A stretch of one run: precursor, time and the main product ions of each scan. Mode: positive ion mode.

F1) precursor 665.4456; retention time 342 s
strong (>30%): 665.4440
medium (5-30%): 663.3370
weak (<5%): 89.0598 133.0854 177.1110 188.1048 221.1368 239.1480 265.1612 307.2663 543.3877 583.4440 584.4504 593.3439 662.3834 662.4943 663.4191 663.4852

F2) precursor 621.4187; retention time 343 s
strong (>30%): 621.4188
weak (<5%): 89.0602 133.0868 177.1116 245.9363 246.9221 307.2666 331.9536 393.9682 413.9759 475.9921 477.9918 539.4155 540.0038 540.4168 558.0173 618.4703 619.3125

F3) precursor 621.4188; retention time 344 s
strong (>30%): 621.4185
weak (<5%): 89.0590 133.0842 177.1131 245.9392 266.9277 290.9275 307.2639 331.9539 393.9724 475.9961 477.9897 539.4175 540.0040 540.4196 558.0154 618.4581 619.3142

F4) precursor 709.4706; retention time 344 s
strong (>30%): 709.4705
medium (5-30%): 707.3611
weak (<5%): 89.0599 133.0846 177.1110 257.2476 587.4177 588.4144 627.4665 628.4717 705.5220 706.4307 706.5255 707.4724

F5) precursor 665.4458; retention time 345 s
strong (>30%): 665.4441
medium (5-30%): 583.4415 663.3356
weak (<5%): 89.0596 133.0865 177.1162 257.2475 307.2661 326.1847 543.3828 544.3917 584.4415 585.4559 662.4939 663.2657

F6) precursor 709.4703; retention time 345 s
strong (>30%): 707.3632 709.4701
medium (5-30%): 627.4711
weak (<5%): 89.0603 105.0698 133.0846 177.1118 184.0750 301.2802 307.2637 459.2807 587.4115 588.4156 628.4712 706.4166 706.4935 706.5268 707.4498

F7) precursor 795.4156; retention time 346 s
strong (>30%): 795.4158
medium (5-30%): 675.4646 694.4846 695.4787 715.5272 716.5225 791.5137 792.5171 792.5703
weak (<5%): 89.0603 133.0879 199.1334 676.4648 693.4780 776.5519 792.4670 793.4527 793.5724

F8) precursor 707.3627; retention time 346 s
strong (>30%): 707.3626
medium (5-30%): 89.0605 177.1130 587.4146 627.4693 628.4705 704.5175 705.5166
weak (<5%): 133.0872 307.2614 588.4102 605.4169 606.4241 607.4270 629.4708 687.4910 703.4568 705.4192

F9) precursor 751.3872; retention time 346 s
strong (>30%): 751.3902
medium (5-30%): 89.0603 133.0856 631.4414 632.4417 650.4550 671.4989 672.4961 748.5396 749.5435
weak (<5%): 177.1127 215.1265 649.4512 651.4606 731.5234 747.4490 747.4855 749.4813

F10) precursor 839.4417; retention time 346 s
strong (>30%): 839.4407
medium (5-30%): 133.0861 719.4883 738.5053 739.5120 759.5402 835.5403 836.5433 836.5929 837.5984
weak (<5%): 89.0605 177.1118 720.4996 737.4975 760.5604 835.4592 836.9689 837.5369

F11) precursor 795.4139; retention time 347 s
strong (>30%): 795.4136
medium (5-30%): 675.4656 694.4791 695.4824 715.5230 791.5120 792.5132
weak (<5%): 89.0606 133.0834 547.3201 676.4755 693.4753 716.5228 717.5188 791.4050 792.5635 793.4261 793.5204

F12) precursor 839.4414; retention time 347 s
strong (>30%): 839.4407
medium (5-30%): 719.4958 738.5012 739.5164 759.5515 835.5362 836.5376 836.5878
weak (<5%): 127.0361 133.0869 177.1133 720.4995 737.5013 760.5356 761.5441 835.4400 837.4310 837.5177

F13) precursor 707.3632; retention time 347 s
strong (>30%): 707.3624
medium (5-30%): 133.0875 587.4161 627.4692 628.4697 704.5178
weak (<5%): 87.0430 89.0604 169.1971 177.1133 459.2807 606.4235 607.4265 703.4607 704.4042 704.4678 705.4078 705.5217

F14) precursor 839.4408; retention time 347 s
strong (>30%): 839.4403
medium (5-30%): 719.4920 738.5056 739.5084 759.5417 760.5516 835.5427 836.4945 836.5400
weak (<5%): 89.0608 133.0874 177.1172 720.4985 737.5042 761.5560 835.4351 837.4995 837.5300

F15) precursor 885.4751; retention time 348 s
strong (>30%): 883.4655 885.4753
medium (5-30%): 763.5164 803.5721
weak (<5%): 87.0456 89.0601 105.0694 133.0881 177.1120 215.0894 227.1265 243.1180 287.1432 435.2169 764.5201 804.5744 881.5375 883.5891

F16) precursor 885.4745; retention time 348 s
strong (>30%): 883.4675 885.4750
medium (5-30%): 763.5148 803.5710 881.5280
weak (<5%): 89.0603 133.0858 177.1160 287.1452 307.2641 327.1742 419.2231 764.5228 765.5221 804.4954 804.5789 805.5858 882.5162

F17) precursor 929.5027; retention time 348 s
strong (>30%): 927.4937 929.5018
medium (5-30%): 807.5401
weak (<5%): 87.0444 89.0603 133.0871 171.0676 327.1782 331.1743 391.1812 463.2492 507.2832 808.5450 847.5924 848.5990 925.5608 926.5435 927.6147

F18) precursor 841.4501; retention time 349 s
strong (>30%): 839.4401 841.4507
medium (5-30%): 719.4899 759.5489 760.5529
weak (<5%): 89.0595 133.0867 177.1142 221.1367 307.2649 375.2022 720.5021 721.4975 837.4922 837.5493 838.4556 838.5522 839.5683

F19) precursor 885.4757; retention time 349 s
strong (>30%): 883.4674 885.4748
medium (5-30%): 763.5183 803.5668
weak (<5%): 89.0610 133.0850 199.0963 227.1289 243.1198 249.1284 331.1750 419.2258 764.5225 765.5263 784.5416 804.5700 881.5425 883.5848

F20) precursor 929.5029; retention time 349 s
strong (>30%): 927.4915 929.4991
medium (5-30%): 133.0866 847.5981 925.5861
weak (<5%): 89.0587 199.0947 215.0887 221.1426 287.1454 307.2619 375.2039 463.2537 479.2457 807.5421 808.5492 848.5982 926.6159

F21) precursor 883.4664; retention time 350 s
strong (>30%): 883.4664
medium (5-30%): 763.5178 782.5327 783.5298 803.5721 804.5731 879.5655 880.5637 881.5699
weak (<5%): 89.0597 177.1098 307.2618 331.1728 405.2276 764.5188 781.5312 845.4837 879.4536

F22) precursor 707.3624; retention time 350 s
strong (>30%): 707.3605
medium (5-30%): 587.4151 627.4666 628.4714
weak (<5%): 89.0604 105.0705 133.0874 177.1148 307.2630 588.4161 606.4306 607.4337 703.4646 704.3497 704.4105 704.4537 705.3386 705.4219

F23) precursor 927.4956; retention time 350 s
strong (>30%): 927.4936
medium (5-30%): 807.5463 825.5558 826.5567 827.5567 847.6036 923.5915 924.5891 925.5883
weak (<5%): 89.0604 105.0687 133.0880 327.1744 808.5413 828.5601 923.5037 924.4781 925.4498

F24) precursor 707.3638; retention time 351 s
strong (>30%): 707.3612
medium (5-30%): 587.4132 627.4691 628.4723
weak (<5%): 89.0615 133.0850 177.1127 459.2777 588.4151 606.4238 607.4269 629.4792 670.3876 703.4587 704.4213 704.4631 705.4177 705.4634

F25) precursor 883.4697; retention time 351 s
strong (>30%): 883.4660
medium (5-30%): 763.5220 782.5310 783.5276 803.5683 879.5662 880.5624
weak (<5%): 89.0598 133.0838 177.1132 283.1743 307.2618 764.5176 781.5270 784.5312 804.5751 879.4513 881.5330

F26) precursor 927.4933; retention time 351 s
strong (>30%): 927.4922
medium (5-30%): 826.5547 827.5562 923.5898 924.5894
weak (<5%): 87.0433 89.0586 199.0908 307.2683 807.5406 808.5508 825.5698 828.5602 847.5970 848.6144 923.4978 925.0557 925.5978

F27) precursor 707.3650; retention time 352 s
strong (>30%): 707.3619
medium (5-30%): 587.4134 627.4677 628.4714
weak (<5%): 89.0596 133.0850 177.1133 215.1243 221.1404 307.2710 459.2854 588.4148 605.4233 606.4293 607.4294 704.4174 704.4672 705.4163

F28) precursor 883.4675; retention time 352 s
strong (>30%): 883.4661
medium (5-30%): 763.5202 782.5335 783.5324 803.5713 879.5601 880.5695
weak (<5%): 89.0605 133.0872 177.1113 764.5242 781.5278 784.5306 804.5797 879.4502 880.4789 881.4532 881.5673

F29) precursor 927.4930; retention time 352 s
strong (>30%): 927.4943
medium (5-30%): 807.5427 826.5573 827.5564 847.6016 923.5874 924.5950
weak (<5%): 97.1005 133.0850 808.5414 809.5466 825.5469 848.6135 849.6053 923.4812 924.5021 925.5381 925.5905

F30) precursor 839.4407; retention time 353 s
strong (>30%): 839.4409
medium (5-30%): 719.4932 738.5105 759.5488 760.5472 835.5396
weak (<5%): 89.0590 177.1117 720.4965 737.5054 739.5096 761.5428 835.4274 836.4050 836.4486 836.5370 837.4286 837.5345

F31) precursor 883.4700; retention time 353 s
strong (>30%): 883.4677
medium (5-30%): 763.5196 782.5344 803.5722 879.5670
weak (<5%): 133.0868 675.4715 764.5165 781.5263 782.4792 783.5353 784.5582 804.5775 805.5712 879.4689 880.4625 880.5657 881.5821

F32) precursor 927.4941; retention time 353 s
strong (>30%): 927.4940
medium (5-30%): 807.5466 825.5587 826.5585 827.5618 923.5913 924.5980
weak (<5%): 133.0854 323.2582 808.5532 828.5652 847.5934 848.6109 923.4766 924.4868 925.5236 925.5983 925.8863

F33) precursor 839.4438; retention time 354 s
strong (>30%): 839.4417
medium (5-30%): 719.4908 738.5066 739.5097 759.5492
weak (<5%): 89.0595 133.0850 720.4937 721.5071 737.5024 760.5543 761.5530 835.4241 835.5312 836.4147 836.5343 837.4529 837.4742

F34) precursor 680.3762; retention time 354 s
strong (>30%): 605.4249 677.9033 680.3771
medium (5-30%): 89.0605 105.0714 133.0849 147.0795 177.1132 227.1275 583.4457 600.4727 601.4455 601.4744 644.9090 676.9069 677.3560 677.3938 678.3903

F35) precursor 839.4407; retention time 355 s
strong (>30%): 839.4404
medium (5-30%): 719.4910 738.5089 759.5486
weak (<5%): 89.0584 133.0850 177.1130 720.4958 721.4978 737.5064 739.5093 740.5104 760.5516 835.4340 835.5358 836.4296 836.5337 837.4734

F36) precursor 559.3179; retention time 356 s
strong (>30%): 105.0700
medium (5-30%): 89.0608 106.0733 133.0841 144.0777 166.0909 188.1078 210.1192 225.1254 232.1309 233.0645 245.1372 323.2566 512.3215 512.8247 513.3398 534.2661 557.3241

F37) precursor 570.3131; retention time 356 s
strong (>30%): 105.0700 570.3093
medium (5-30%): 89.0603 106.0743 133.0868 147.0779 177.1113 199.1290 221.1403 225.1296 567.3077 567.8060 568.3088 568.3372
weak (<5%): 166.0896 507.2863 534.3330 568.8032

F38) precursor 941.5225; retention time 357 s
strong (>30%): 941.5229
weak (<5%): 171.0648 199.0931 243.1221 271.1484 287.1462 331.1717 347.1662 375.1982 419.2269 435.2212 507.2762 523.2695 567.3030 595.3268 611.3197 937.5729 938.5787

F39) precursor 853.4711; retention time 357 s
strong (>30%): 853.4711
weak (<5%): 89.0597 133.0874 171.0639 199.0927 243.1179 259.1151 271.1528 287.1471 315.1783 331.1718 347.1667 419.2246 479.2476 507.2772 523.2687 849.5146 850.5269

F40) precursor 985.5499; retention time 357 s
strong (>30%): 985.5491
medium (5-30%): 981.5936
weak (<5%): 105.0706 199.0909 215.0882 243.1198 271.1530 287.1484 347.1703 359.2030 375.1972 523.2706 551.3043 567.2974 639.3567 655.3499 982.6015 983.6130

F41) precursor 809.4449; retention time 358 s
strong (>30%): 809.4442
weak (<5%): 155.0679 171.0633 183.0985 199.0943 215.0884 243.1189 271.1523 287.1482 303.1417 331.1729 375.2003 391.1962 435.2149 463.2517 479.2472 805.4895 806.4978

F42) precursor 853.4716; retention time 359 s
strong (>30%): 853.4707
weak (<5%): 171.0620 199.0938 243.1218 259.1154 271.1526 287.1466 303.1419 331.1735 347.1721 391.1968 419.2272 435.2195 479.2498 507.2809 523.2788 849.5273 850.5320

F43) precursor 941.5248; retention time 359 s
strong (>30%): 941.5235
weak (<5%): 133.0858 199.0952 243.1200 271.1534 287.1465 331.1729 391.1950 419.2278 435.2213 479.2501 507.2777 523.2710 567.2985 595.3315 611.3278 937.5716 938.5819

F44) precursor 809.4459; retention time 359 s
strong (>30%): 809.4455
weak (<5%): 171.0635 199.0931 215.0906 243.1216 259.1152 271.1521 287.1478 331.1700 347.1712 375.2001 391.1920 435.2213 463.2513 479.2460 507.2743 805.4935 806.5040

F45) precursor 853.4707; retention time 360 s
strong (>30%): 853.4707
weak (<5%): 133.0866 155.0679 171.0621 199.0939 243.1223 271.1542 287.1458 331.1722 347.1671 391.1921 419.2250 435.2231 479.2444 507.2775 523.2734 849.5199 850.5391

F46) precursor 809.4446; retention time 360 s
strong (>30%): 809.4451
weak (<5%): 155.0672 171.0647 199.0951 215.0905 259.1129 271.1487 287.1470 331.1724 347.1683 375.2009 391.1960 435.2164 463.2527 464.2542 479.2463 805.5006 806.5013

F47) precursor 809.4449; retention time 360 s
strong (>30%): 809.4443
weak (<5%): 155.0683 171.0618 183.0999 199.0954 215.0887 243.1208 271.1535 287.1481 331.1750 375.1966 391.1934 435.2179 463.2565 479.2446 788.4601 805.4933 806.5028

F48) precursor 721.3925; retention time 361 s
strong (>30%): 721.3924
weak (<5%): 127.0376 155.0681 171.0625 188.0621 199.0931 215.0918 243.1217 259.1193 271.1516 287.1450 303.1414 307.2659 375.1987 391.1903 717.4784 718.4499 719.4906

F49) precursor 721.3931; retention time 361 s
strong (>30%): 721.3924
weak (<5%): 133.0854 155.0700 171.0618 188.0670 199.0943 215.0903 243.1219 271.1548 287.1440 303.1342 307.2649 347.1656 375.1994 391.1960 419.2274 717.4758 718.4811

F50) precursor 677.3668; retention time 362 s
strong (>30%): 677.3655
weak (<5%): 89.0590 127.0365 133.0917 155.0672 171.0627 199.0936 215.0908 232.0921 243.1209 262.1041 307.2626 331.1743 347.1666 375.1992 673.4526 674.4542 675.4358

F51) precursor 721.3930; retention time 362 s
strong (>30%): 721.3928
weak (<5%): 171.0614 199.0946 215.0926 218.0754 287.1480 303.1411 347.1691 375.2001 391.1921 717.4512 718.4608

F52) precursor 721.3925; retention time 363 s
strong (>30%): 721.3926
weak (<5%): 127.0373 171.0624 199.0939 243.1206 287.1477 303.1432 375.1959 717.4764 718.4498 719.4565

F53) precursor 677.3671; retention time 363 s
strong (>30%): 677.3668
weak (<5%): 127.0372 155.0682 171.0626 243.1207 259.1152 303.1407 307.2618 331.1740 347.1682 673.4385 674.4479 675.4600

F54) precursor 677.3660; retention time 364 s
strong (>30%): 677.3663
weak (<5%): 127.0368 155.0677 171.0633 199.0949 243.1196 307.2618 331.1743 347.1644 673.4504 674.4553 675.4618

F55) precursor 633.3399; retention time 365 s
strong (>30%): 633.3390
weak (<5%): 89.0605 127.0369 171.0605 199.0945 287.1447 307.2633 308.2646 629.4183 630.4265 631.3568 631.4318

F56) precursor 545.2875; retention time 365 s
strong (>30%): 545.2870
medium (5-30%): 307.2652 542.3721
weak (<5%): 89.0588 105.0707 133.0839 171.0600 188.0675 215.0879 307.2277 308.2700 349.1593 493.2585 527.3450 541.3720 542.3240 543.3198 543.3730

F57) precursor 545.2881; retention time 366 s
strong (>30%): 545.2869
medium (5-30%): 542.3753
weak (<5%): 87.0457 89.0615 99.0459 105.0710 133.0864 188.0615 188.0809 218.0710 245.1410 283.1780 307.2617 308.2690 541.3757 543.2943 543.3309 543.3745

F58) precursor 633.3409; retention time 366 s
strong (>30%): 633.3397
medium (5-30%): 630.4262
weak (<5%): 89.0618 127.0359 133.0893 171.0650 199.0923 243.1192 271.1519 287.1444 303.1399 307.2635 323.2589 613.3637 629.4267 631.3259 631.3927 631.4263

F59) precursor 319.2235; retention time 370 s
strong (>30%): 319.2263
medium (5-30%): 192.1014 255.1440 297.1170 317.2032
weak (<5%): 93.0699 127.0339 139.0276 143.0833 151.0956 189.1185 207.1395 208.9900 216.1426 229.1979 279.2193 281.0947 307.0859

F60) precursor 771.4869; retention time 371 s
strong (>30%): 771.4886
medium (5-30%): 768.4459 769.4760
weak (<5%): 163.1114 169.0859 184.0734 199.0947 215.1276 263.1374 263.2313 307.2620 308.2599 353.2057 453.3286 471.2318 767.5273 768.9754 769.9818

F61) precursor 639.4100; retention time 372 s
strong (>30%): 639.4086
medium (5-30%): 325.2742 553.2971
weak (<5%): 109.0994 124.1198 184.0737 275.2001 287.1452 307.2636 339.2356 341.2150 391.2962 554.3002 636.4313 636.8781 637.3708 637.4002 637.8867

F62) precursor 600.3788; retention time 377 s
strong (>30%): 600.3773
medium (5-30%): 89.0609 133.0859 177.1127 597.3033 597.3729 597.8762 598.3928
weak (<5%): 143.1039 155.0974 189.1104 213.2137 221.1386 506.2899 517.3379 597.4655 598.2944 598.4593

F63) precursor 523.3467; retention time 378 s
strong (>30%): 89.0604 133.0863 166.0910 177.1104 184.0721 188.1054 254.1459 520.3267 521.3127 521.3406 523.3522
medium (5-30%): 144.0757 210.1117 227.1352 232.1288 498.2968 499.2965 520.8147

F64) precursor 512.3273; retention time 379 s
strong (>30%): 512.3234
medium (5-30%): 89.0606 133.0853 177.1145 509.3178 509.8171 510.3167
weak (<5%): 85.1020 144.0776 155.0960 166.0917 199.1284 221.1375 232.1291 294.2093 417.2373 501.3299 501.8362

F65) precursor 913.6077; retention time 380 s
strong (>30%): 913.6075
medium (5-30%): 911.5035
weak (<5%): 89.0610 791.5565 909.6567 910.6600

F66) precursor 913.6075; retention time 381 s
strong (>30%): 913.6059
medium (5-30%): 911.4944
weak (<5%): 89.0610 133.0847 177.1103 831.6028 909.6520 910.6143 910.6646 911.6485

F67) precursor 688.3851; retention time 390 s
strong (>30%): 105.0702 688.3795
medium (5-30%): 89.0608 133.0869 177.1116 221.1349 589.4326 611.4672 685.3579 685.9032 686.3998
weak (<5%): 106.0768 243.1520 551.2997 571.4186 612.4717 625.3630 685.5078

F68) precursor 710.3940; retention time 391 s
strong (>30%): 707.4919 708.4963 710.3928
medium (5-30%): 89.0611 105.0694 133.0854 177.1157 271.1555 633.4540 634.4564 707.3811 707.9185 708.4149
weak (<5%): 221.1395 329.1843 639.3453 647.3845 699.3865

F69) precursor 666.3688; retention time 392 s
strong (>30%): 105.0698 663.4669 666.3658
medium (5-30%): 89.0610 133.0854 589.4282 663.3602 663.8850 664.3908 664.4678
weak (<5%): 106.0717 166.0907 177.1128 199.1236 221.1351 225.1272 243.1554 551.3143

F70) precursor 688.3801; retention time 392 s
strong (>30%): 688.3799
medium (5-30%): 89.0608 105.0704 133.0840 177.1122 685.3516 685.8951 686.3983
weak (<5%): 87.0448 221.1348 254.1410 265.1625 271.1500 331.1718 375.1988 589.4352 677.3855 684.9472

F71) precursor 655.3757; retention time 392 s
strong (>30%): 105.0696 651.9127 652.4122 653.4235
medium (5-30%): 85.0999 89.0604 106.0731 133.0838 177.1128 243.1510 251.1416 276.1581 499.7899 551.3112 551.8194 651.4162 652.3419 652.9195

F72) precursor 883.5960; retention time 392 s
strong (>30%): 883.5967
weak (<5%): 117.0908 133.0874 257.2479 321.2458 479.2483 804.5898 809.5556 810.5704 879.5915 879.6555 880.0383 880.0679 880.5126 880.5654 880.6606 881.4685 881.5898

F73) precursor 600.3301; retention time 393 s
strong (>30%): 105.0700 600.3271
medium (5-30%): 89.0605 106.0735 133.0854 177.1107 597.3200 597.8261 598.3467
weak (<5%): 87.0445 199.1252 221.1383 243.1217 243.1542 287.1464 375.2004 597.4155 598.4208

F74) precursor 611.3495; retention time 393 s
strong (>30%): 105.0698
medium (5-30%): 79.0529 89.0605 133.0846 177.1122 221.1388 251.1386 507.2845 607.8837 608.3882 609.3967
weak (<5%): 137.1323 210.1172 265.1634 269.1558 287.1509 308.2679 315.2932
